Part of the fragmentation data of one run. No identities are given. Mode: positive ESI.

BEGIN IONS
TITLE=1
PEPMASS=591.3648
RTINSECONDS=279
343.1928 999
343.7196 22
344.1956 606
345.1989 72
466.2703 181
467.2766 166
468.2814 50
591.3640 310
END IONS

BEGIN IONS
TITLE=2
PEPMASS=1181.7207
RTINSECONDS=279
343.1927 104
344.1962 24
467.2780 31
591.3641 999
592.3672 405
593.3705 82
END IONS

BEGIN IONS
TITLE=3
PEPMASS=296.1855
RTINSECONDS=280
96.0889 139
106.0725 42
110.0685 492
111.0732 49
120.0899 50
124.0854 999
125.0932 422
136.0867 375
164.0833 389
165.0882 50
180.1164 114
210.1346 58
211.1394 487
212.1449 148
224.1484 72
225.1554 223
226.1620 49
239.1730 97
265.1559 60
269.1509 138
270.1555 118
271.1652 141
272.1705 42
282.1580 69
283.1656 203
284.1722 55
285.1830 622
286.1858 85
END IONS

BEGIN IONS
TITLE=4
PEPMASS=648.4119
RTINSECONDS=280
73.0346 16
80.0611 18
87.0508 24
89.0669 109
102.0755 33
111.0812 9
124.0903 53
131.0793 11
133.0960 231
134.0986 14
144.0885 14
146.1056 21
155.1118 22
166.1025 12
168.1193 12
175.1083 13
177.1254 81
178.1311 12
180.1156 13
188.1197 7
221.1558 22
265.1826 6
303.1931 7
343.1930 17
645.4008 28
645.9039 21
646.3997 12
648.4118 999
END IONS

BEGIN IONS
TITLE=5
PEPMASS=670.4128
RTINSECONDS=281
89.0653 26
133.0936 47
144.0852 22
166.1000 19
177.1219 24
188.1131 11
221.1519 8
287.1631 5
667.4059 28
667.9066 15
668.4114 12
670.4128 999
END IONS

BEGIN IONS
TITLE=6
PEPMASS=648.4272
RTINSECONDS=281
73.0321 46
80.0589 113
87.0493 104
89.0653 679
90.0681 34
102.0734 247
117.0988 32
124.0880 236
131.0775 49
133.0934 999
134.0967 84
144.0860 59
146.1031 91
155.1075 101
166.0996 59
175.1068 56
177.1225 455
178.1254 42
180.1116 49
181.0961 34
199.1368 41
209.0908 41
221.1510 65
271.1328 36
303.1853 37
645.3926 72
645.8831 33
646.3838 43
END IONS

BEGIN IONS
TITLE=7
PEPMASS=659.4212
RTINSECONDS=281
87.0487 93
89.0650 552
102.0747 58
124.0881 79
131.0773 49
133.0933 999
137.0661 42
144.0858 406
166.0997 246
177.1221 485
178.1242 70
197.0882 42
210.1301 46
221.1519 211
232.1409 37
265.1792 68
301.1698 40
345.1624 142
346.1682 196
347.1732 48
375.2221 48
419.2520 51
437.2613 47
479.2728 46
481.2861 38
656.3893 74
656.8824 40
657.3904 86
END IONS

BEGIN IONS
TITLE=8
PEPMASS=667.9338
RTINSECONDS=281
87.0478 74
89.0649 648
102.0735 118
117.0955 82
124.0871 150
131.0777 88
133.0940 999
144.0847 506
166.0995 340
177.1218 802
180.1103 77
188.1131 191
197.0882 86
199.1046 78
210.1278 107
221.1516 215
265.1819 120
295.1726 74
481.2946 71
523.3015 82
525.3184 95
665.0643 93
666.3885 70
END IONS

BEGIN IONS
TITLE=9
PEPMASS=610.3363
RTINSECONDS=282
89.0630 50
99.0479 12
123.0446 10
133.0901 68
144.0823 24
145.0537 85
146.0589 10
166.0939 15
174.0793 10
177.1184 37
180.1071 11
277.1376 10
301.1617 10
305.1675 10
313.1671 12
365.1591 60
366.1659 10
378.1636 10
393.2166 9
481.2755 12
490.2476 12
525.2963 13
560.3275 38
560.8290 14
569.3277 18
607.0145 20
607.3542 13
610.3368 999
END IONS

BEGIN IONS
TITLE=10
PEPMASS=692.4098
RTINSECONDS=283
89.0627 28
133.0899 50
144.0815 25
166.0960 12
177.1165 26
188.1102 11
210.1238 7
221.1457 10
243.1259 5
689.3988 23
689.8969 13
690.4048 9
690.9056 6
692.4093 999
END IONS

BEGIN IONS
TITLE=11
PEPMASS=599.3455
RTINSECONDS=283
89.0625 670
99.0466 116
102.0697 75
123.0453 170
124.0836 74
131.0737 101
133.0897 924
137.0629 106
144.0822 333
145.0541 999
166.0949 108
177.1179 461
189.0822 83
209.0825 79
221.1476 112
233.1098 143
305.1677 108
311.1599 76
349.1949 98
391.1760 111
393.2202 77
437.2491 334
481.2793 357
482.2794 98
525.3027 332
526.3086 89
569.3345 211
596.3526 134
END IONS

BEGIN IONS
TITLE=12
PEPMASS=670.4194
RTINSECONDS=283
73.0313 50
80.0573 126
87.0470 84
89.0628 799
102.0701 277
124.0843 172
133.0897 999
134.0933 103
146.0979 62
155.1045 130
177.1174 339
178.1199 52
199.1300 61
209.0862 88
221.1424 89
223.1027 67
263.1448 50
323.1595 49
343.1827 73
345.1567 49
357.1646 50
389.1840 51
397.1970 50
445.1694 110
480.2342 55
496.1499 51
655.3608 55
667.3826 73
END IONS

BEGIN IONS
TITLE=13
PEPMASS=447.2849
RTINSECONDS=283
73.0316 349
80.0571 139
87.0464 172
89.0628 918
102.0709 202
105.0735 91
109.1057 128
111.0748 113
121.1070 110
123.0833 99
124.0825 198
133.0901 783
137.0630 174
151.1151 85
165.0946 259
166.0981 85
177.1176 307
209.1176 85
211.1530 140
268.1870 94
271.1437 87
293.2223 114
335.2501 98
412.3004 111
431.3412 88
444.2909 166
445.2765 163
447.2856 999
END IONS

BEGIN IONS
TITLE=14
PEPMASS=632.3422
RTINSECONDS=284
87.0453 6
89.0615 32
99.0463 9
133.0884 53
137.0597 7
144.0800 20
145.0519 74
146.0558 8
166.0933 17
177.1152 31
188.1071 6
196.0910 9
209.0815 7
221.1422 9
224.0853 7
233.1058 6
277.1360 7
349.1870 7
437.2442 8
481.2706 12
525.3005 14
569.3194 10
573.3265 11
582.3353 36
582.8336 19
583.3389 6
629.3254 6
632.3422 999
END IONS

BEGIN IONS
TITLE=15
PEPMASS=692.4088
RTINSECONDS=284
73.0291 22
80.0557 61
87.0463 37
89.0616 241
102.0697 102
113.0630 23
123.0448 29
124.0825 65
131.0720 34
133.0885 386
134.0930 42
146.0997 21
155.1030 32
159.1010 21
166.0934 25
173.1336 21
177.1158 133
181.0876 28
188.1074 38
191.1197 21
209.0844 39
221.1430 28
223.0979 22
229.1587 29
332.1963 24
341.1607 27
525.2957 21
692.4016 999
END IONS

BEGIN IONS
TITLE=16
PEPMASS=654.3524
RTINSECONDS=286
89.0611 26
99.0461 8
133.0876 48
144.0786 19
145.0516 62
177.1127 21
180.1058 8
209.0811 14
221.1415 10
232.1312 6
233.1048 6
267.1239 6
277.1332 6
337.1716 6
345.1501 11
349.1863 6
353.1587 7
353.2525 8
397.1907 7
437.2408 6
525.3012 6
569.3218 6
604.3450 30
604.8449 19
605.3412 8
613.3514 11
651.0357 7
654.3523 999
END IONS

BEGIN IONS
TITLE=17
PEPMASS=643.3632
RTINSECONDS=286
89.0609 557
99.0465 115
102.0688 83
123.0429 82
124.0819 89
131.0719 75
133.0877 809
137.0611 90
144.0789 303
145.0519 999
146.0546 94
166.0934 155
177.1151 416
180.1043 72
189.0783 92
209.0812 182
221.1413 110
233.1081 156
260.1275 67
267.1228 81
277.1329 81
329.1629 94
341.1612 77
393.2175 70
437.2413 80
525.2979 119
569.3171 123
613.3437 101
END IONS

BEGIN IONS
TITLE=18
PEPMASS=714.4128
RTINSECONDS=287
87.0453 76
89.0615 198
133.0880 381
155.1011 60
175.0987 60
177.1152 156
180.1038 122
181.0880 62
197.0806 92
209.0830 89
221.1415 50
255.1227 63
265.1100 55
271.1172 74
281.1411 59
295.1223 50
297.1396 74
301.1586 55
303.1772 179
323.1533 62
343.1776 96
399.2030 50
409.1951 73
431.2036 68
711.3460 59
711.4060 50
712.3973 55
714.4094 999
END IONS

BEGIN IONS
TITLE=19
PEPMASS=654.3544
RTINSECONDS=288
73.0304 44
80.0556 72
87.0461 100
89.0612 272
99.0447 49
101.0247 50
102.0681 116
124.0818 209
133.0875 559
134.0912 43
145.0506 512
155.0999 92
177.1146 182
181.0881 48
199.1265 44
209.0792 54
233.1029 53
271.1198 57
297.1296 44
301.1594 49
358.1609 47
359.1619 85
391.1667 57
525.2938 46
569.3204 49
651.0199 68
651.3542 70
654.3503 999
END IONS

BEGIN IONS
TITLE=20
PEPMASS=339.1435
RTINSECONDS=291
93.0711 326
99.0443 458
107.0864 286
111.0476 304
121.0639 602
121.1036 365
123.0807 706
135.0823 354
137.0977 505
139.0764 297
153.0523 559
163.1125 294
167.0715 369
171.1145 362
181.0540 290
183.1211 340
189.1670 294
193.0806 433
201.1319 376
203.1064 301
209.0796 913
209.1223 999
210.1308 362
221.1154 462
251.1022 358
279.1575 541
337.1628 763
337.2018 630
END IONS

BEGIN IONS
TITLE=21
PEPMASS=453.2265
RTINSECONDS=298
107.0854 197
119.0861 243
121.0994 174
123.0385 130
131.0845 139
133.0983 179
135.1148 175
145.0991 240
147.1159 243
157.0997 157
159.1145 321
161.1318 220
169.0991 141
171.1141 238
173.1283 188
180.0996 141
185.1317 192
199.1433 124
209.0755 186
211.1466 309
213.1611 251
245.1488 185
247.1657 234
261.1790 149
267.1180 226
355.2592 999
356.2632 303
453.2201 138
END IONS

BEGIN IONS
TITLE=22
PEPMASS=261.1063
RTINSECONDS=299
101.0580 88
105.0674 98
106.0736 47
109.0628 86
115.0742 54
123.0786 163
137.0949 70
139.0731 52
145.1011 48
151.0732 132
153.0221 53
156.0928 54
157.0145 67
169.0808 62
259.1158 141
261.1090 999
END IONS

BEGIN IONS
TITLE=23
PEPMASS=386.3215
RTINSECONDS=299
198.1830 17
214.1776 13
216.1929 131
217.1959 16
386.3217 999
END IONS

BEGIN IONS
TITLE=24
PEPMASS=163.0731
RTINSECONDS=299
77.0383 458
95.0481 225
105.0328 999
106.0424 38
END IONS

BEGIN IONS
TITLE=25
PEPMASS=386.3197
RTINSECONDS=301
99.0422 13
123.0782 20
133.0986 23
139.0721 13
149.0927 12
159.1142 15
166.0835 14
173.1290 14
183.0559 11
184.0408 11
198.1818 22
199.1092 11
199.1408 11
201.1218 10
201.1608 11
214.1712 14
216.1919 133
217.1952 12
235.1426 12
237.1057 12
253.1910 12
255.1134 11
333.2168 11
351.2247 19
353.2392 14
369.2358 33
370.2431 12
386.3197 999
END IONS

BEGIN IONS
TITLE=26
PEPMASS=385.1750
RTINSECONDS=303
97.0638 347
119.0838 430
123.0404 378
131.0826 289
143.0811 410
145.0989 705
157.0973 289
169.0987 312
173.1291 284
181.0799 395
183.0592 292
185.1284 395
197.1289 366
199.1451 422
209.1273 360
211.1451 289
216.1905 707
223.1429 300
227.1387 386
237.1582 279
243.1354 360
247.1631 266
255.1151 366
333.2149 390
351.2268 469
369.2324 999
370.2386 279
371.2513 490
END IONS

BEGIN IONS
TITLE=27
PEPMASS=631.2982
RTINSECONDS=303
133.0836 83
162.1082 69
169.0832 76
180.0979 135
181.0807 78
197.0747 88
202.0807 247
204.0606 107
223.0893 79
261.1054 78
283.1077 87
285.1268 70
295.1433 106
325.1469 210
326.1513 81
327.1297 85
329.1425 999
330.1442 176
337.2489 67
341.1529 71
385.1741 64
397.1725 76
411.2074 123
491.1689 66
509.1806 93
629.2546 69
629.3029 103
631.3012 189
END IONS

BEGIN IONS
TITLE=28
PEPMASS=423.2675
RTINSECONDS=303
107.0834 50
157.0988 69
159.1154 66
169.0984 206
183.1139 55
197.1290 92
199.1456 51
211.1455 143
213.1243 56
215.1406 56
223.1440 62
225.1239 68
225.1601 93
227.1749 48
241.1205 75
243.1352 138
253.1545 49
257.1483 54
305.2216 83
323.2326 235
324.2359 66
333.2165 168
341.2423 92
351.2261 999
352.2292 238
369.2363 330
370.2400 78
387.2476 53
END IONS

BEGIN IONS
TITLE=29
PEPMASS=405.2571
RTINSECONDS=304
105.0689 145
119.0836 148
145.0976 319
147.1147 319
157.0973 173
159.1148 211
161.1297 155
171.1134 181
185.1290 159
197.1295 274
199.1449 378
209.1292 148
211.1454 217
213.1600 593
225.1612 157
227.1381 173
229.1553 197
231.1687 152
245.1503 346
257.1495 141
307.2369 317
325.2471 882
326.2518 181
335.2319 423
351.2261 279
353.2412 999
369.2327 184
371.2509 708
END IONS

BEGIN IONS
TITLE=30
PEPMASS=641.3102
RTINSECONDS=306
123.0393 65
124.0761 105
166.0844 65
180.1001 999
181.1046 62
206.0813 60
208.0945 258
209.0737 52
237.1066 67
261.1060 76
262.1072 69
280.1154 165
290.1010 61
293.1471 143
301.1458 64
303.1671 370
304.1719 59
308.1099 731
309.1123 112
319.1267 67
393.1591 165
394.1665 69
398.2036 634
399.2079 118
456.2098 116
480.2062 101
498.2126 56
516.2288 94
END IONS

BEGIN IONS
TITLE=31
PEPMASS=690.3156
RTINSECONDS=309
126.0218 92
159.1164 33
199.1484 55
208.0643 98
209.1336 87
211.1496 36
213.1646 67
227.1441 165
227.1786 60
228.1468 23
229.1587 27
319.2438 172
320.2465 41
337.2527 640
338.2557 142
352.1582 46
355.2631 21
462.2672 999
463.2703 276
464.2690 78
470.2876 59
654.2929 21
END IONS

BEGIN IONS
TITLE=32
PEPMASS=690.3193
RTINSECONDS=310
123.0429 30
126.0223 128
159.1166 31
197.0793 24
199.1504 52
208.0659 111
209.0783 43
209.1338 107
210.1372 26
213.1654 66
227.1437 148
227.1805 59
228.1487 36
229.1592 35
241.1962 28
255.1203 25
319.2444 213
320.2468 49
337.2549 583
338.2584 136
352.1601 40
355.2658 48
385.1808 26
462.2695 999
463.2729 273
464.2711 76
470.2859 24
636.2878 27
END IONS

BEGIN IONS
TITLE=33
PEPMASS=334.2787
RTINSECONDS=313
91.0555 954
92.0593 61
242.2146 999
243.2189 126
334.2784 896
END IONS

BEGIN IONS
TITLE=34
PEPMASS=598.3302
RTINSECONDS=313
158.0830 90
159.1189 47
183.1190 27
185.1347 29
199.1506 81
209.1356 156
210.1395 38
211.1503 60
213.1673 96
215.1803 28
225.1668 42
227.1460 236
227.1828 68
228.1503 36
229.1604 36
237.1678 27
241.1622 27
243.1786 27
295.2451 41
299.1445 33
319.2464 291
320.2497 77
337.2572 672
338.2607 199
412.2905 999
413.2938 252
414.2959 42
595.3398 42
END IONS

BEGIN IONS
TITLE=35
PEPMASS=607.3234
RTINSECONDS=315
148.0783 311
149.0830 37
166.0893 999
167.0923 103
180.1053 119
273.1648 171
274.1679 35
287.1437 28
291.1755 267
292.1791 49
299.1442 26
303.1748 40
305.1546 31
357.1507 50
480.2193 30
482.2365 55
END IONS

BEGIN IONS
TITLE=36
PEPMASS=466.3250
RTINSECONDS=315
145.1036 65
147.1198 59
157.1042 57
158.0841 174
159.1198 104
185.1359 63
199.1520 151
209.1363 227
211.1522 102
213.1678 189
223.1523 53
225.1678 89
227.1475 257
227.1839 126
228.1508 51
229.1634 65
241.1636 54
241.2001 75
243.1787 54
293.2318 56
295.2473 71
319.2480 374
320.2510 106
337.2590 772
338.2625 223
412.2922 999
413.2959 304
430.3035 85
END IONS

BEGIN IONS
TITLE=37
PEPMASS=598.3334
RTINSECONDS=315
115.0770 99
123.0817 66
158.0845 122
166.0882 82
169.1066 77
197.0825 92
199.1539 91
209.0838 138
209.1365 168
211.1506 93
213.1698 147
227.1478 232
281.1398 64
299.1420 90
319.2479 354
320.2521 153
337.2594 744
338.2597 187
341.1699 70
371.2607 62
412.2911 999
413.2941 302
414.3000 68
430.2070 71
504.2735 276
505.2756 75
595.3392 163
595.8520 71
END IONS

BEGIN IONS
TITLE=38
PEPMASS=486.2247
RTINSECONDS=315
158.0842 119
159.1198 78
161.1360 53
165.0947 467
166.0979 75
199.1508 84
209.1365 176
211.1520 72
213.1672 148
227.1471 193
227.1843 69
241.1997 70
245.0523 234
295.2469 59
319.2473 331
320.2511 92
337.2589 719
338.2613 189
355.2712 54
412.2917 999
413.2813 655
414.2810 143
430.3018 155
431.2987 72
456.2570 70
470.2962 538
471.3006 172
474.2674 109
END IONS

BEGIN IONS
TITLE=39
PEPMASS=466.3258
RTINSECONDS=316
133.1040 78
145.1042 91
147.1199 89
157.1044 101
158.0846 242
159.1203 157
161.1357 76
171.1206 100
183.1207 80
185.1363 114
199.1524 241
209.1368 349
211.1523 161
213.1685 308
225.1684 116
227.1479 346
227.1844 179
229.1637 92
241.2001 102
293.2327 77
295.2483 101
319.2492 494
320.2527 145
337.2600 889
338.2634 243
412.2934 999
413.2971 302
430.3040 76
END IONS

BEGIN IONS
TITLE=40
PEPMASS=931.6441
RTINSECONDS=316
319.2487 44
337.2603 209
338.2634 52
412.2937 999
413.2974 286
414.3008 42
430.3045 620
431.3077 183
432.3119 27
448.3154 234
449.3187 69
466.3256 267
467.3289 80
END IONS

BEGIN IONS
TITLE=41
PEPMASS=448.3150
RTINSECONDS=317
107.0874 133
119.0882 107
133.1032 116
145.1036 170
157.1049 113
158.0854 252
159.1201 227
171.1200 163
183.1200 109
185.1362 198
187.1532 109
197.1374 106
199.1526 352
201.1686 127
209.1371 474
211.1526 202
213.1677 454
223.1529 104
225.1689 167
227.1479 459
227.1841 259
229.1634 125
295.2492 147
319.2488 557
337.2598 999
338.2618 226
412.2938 872
413.2991 295
END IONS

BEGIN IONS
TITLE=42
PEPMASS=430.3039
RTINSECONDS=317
107.0875 201
133.1036 158
145.1042 193
147.1193 244
157.1039 345
158.0843 482
159.1204 232
171.1207 237
173.1364 164
183.1213 213
185.1356 292
199.1518 427
201.1684 151
209.1368 571
211.1516 281
213.1684 370
225.1691 205
227.1474 530
227.1834 304
229.1627 153
295.2484 259
319.2483 653
320.2555 198
337.2590 999
338.2616 226
412.2929 886
413.2968 278
430.3031 340
END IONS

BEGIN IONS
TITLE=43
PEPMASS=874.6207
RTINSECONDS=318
158.0845 21
319.2496 51
337.2598 234
338.2628 56
355.2726 41
371.2628 21
373.2812 29
412.2928 999
413.2959 312
414.3009 46
430.3040 625
431.3084 180
432.3103 31
448.3147 212
449.3190 67
466.3259 227
467.3288 64
631.3251 25
END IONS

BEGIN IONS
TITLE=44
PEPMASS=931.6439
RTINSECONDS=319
89.0603 51
124.0829 43
133.0878 74
177.1141 51
319.2476 54
337.2588 201
338.2629 63
353.2574 70
355.2646 45
371.2663 139
412.2930 999
413.2973 325
414.2970 48
430.3015 577
431.3083 199
448.3126 220
449.3122 69
464.2838 55
466.3265 284
467.3307 127
486.2800 46
488.3107 60
504.2794 149
505.2830 43
510.2852 52
522.2932 89
527.2524 49
928.5605 57
END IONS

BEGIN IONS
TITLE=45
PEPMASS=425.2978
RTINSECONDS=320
105.0730 51
133.1032 48
145.1038 107
157.1051 63
159.1201 84
161.0981 47
169.1032 52
171.1186 72
185.1371 53
197.1359 96
199.1515 52
225.1696 73
227.1489 74
235.1522 55
245.1591 139
252.1923 76
253.1637 56
253.1968 48
259.1737 68
271.1735 69
299.2074 85
311.2068 65
317.2321 77
335.2460 153
353.2544 999
354.2605 216
371.2652 465
372.2717 114
END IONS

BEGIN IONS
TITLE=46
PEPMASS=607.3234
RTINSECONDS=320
89.0620 291
102.0700 112
124.0827 107
133.0887 615
144.0798 311
146.0964 93
148.0789 80
166.0919 546
177.1156 402
180.1055 242
188.1068 160
199.0989 66
210.1201 102
221.1425 124
232.1342 107
273.1670 63
287.1482 78
291.1745 83
299.1458 78
301.1612 999
302.1640 209
303.1766 160
305.1617 58
353.2552 80
437.2438 56
481.2690 68
525.2997 51
569.3279 60
END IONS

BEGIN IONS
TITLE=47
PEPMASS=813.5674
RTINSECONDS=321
245.1590 98
253.1638 35
271.1750 170
272.1786 35
285.1912 22
297.1913 27
311.2072 21
317.2335 64
335.2442 299
336.2476 78
353.2551 999
354.2585 281
355.2670 68
371.2661 466
372.2695 133
373.2767 26
389.2769 420
390.2802 120
END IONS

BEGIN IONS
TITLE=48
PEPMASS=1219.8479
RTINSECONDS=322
245.1592 25
271.1751 61
335.2444 153
336.2477 40
353.2553 848
354.2585 214
355.2650 37
371.2662 441
372.2697 114
373.2750 21
389.2772 999
390.2806 266
391.2837 42
407.2879 75
408.2911 21
795.5565 67
796.5599 36
813.5673 317
814.5708 172
815.5737 47
END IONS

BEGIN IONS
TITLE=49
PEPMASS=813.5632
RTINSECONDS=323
243.1419 37
245.1577 78
253.1630 29
271.1740 127
272.1772 26
297.1904 21
307.2476 43
317.2318 50
335.2426 247
336.2456 63
353.2535 999
354.2567 274
355.2637 50
369.2490 30
371.2643 456
372.2678 133
373.2742 23
387.2596 23
389.2750 499
390.2785 146
407.2858 198
408.2896 54
END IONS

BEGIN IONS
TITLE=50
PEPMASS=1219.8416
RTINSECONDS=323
245.1578 25
271.1739 47
335.2429 116
336.2465 38
353.2534 753
354.2569 200
355.2625 38
371.2645 430
372.2678 116
373.2743 22
389.2753 999
390.2784 267
391.2820 44
407.2859 797
408.2890 216
409.2917 33
795.5528 40
796.5559 23
813.5632 222
814.5671 118
815.5692 37
END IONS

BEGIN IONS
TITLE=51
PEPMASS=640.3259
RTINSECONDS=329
158.0793 99
159.1152 34
185.1300 27
199.1460 74
209.1303 173
210.1341 35
211.1460 41
213.1613 83
225.1619 34
227.1410 216
227.1771 52
228.1452 38
229.1561 33
241.1570 26
241.1930 34
243.1725 26
293.2241 33
295.2403 27
304.1883 24
309.2556 24
319.2392 287
320.2419 75
337.2494 689
338.2528 173
412.2805 999
413.2833 290
414.2862 46
430.2900 32
END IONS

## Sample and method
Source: Homo sapiens
Instrument: maXis
Study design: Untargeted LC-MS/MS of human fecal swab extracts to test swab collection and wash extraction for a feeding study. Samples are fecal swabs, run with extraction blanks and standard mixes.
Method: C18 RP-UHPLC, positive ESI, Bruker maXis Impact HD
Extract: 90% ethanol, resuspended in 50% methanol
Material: feces (swab extract)
Project: feeding study
Tags: human, fecal, swab wash test
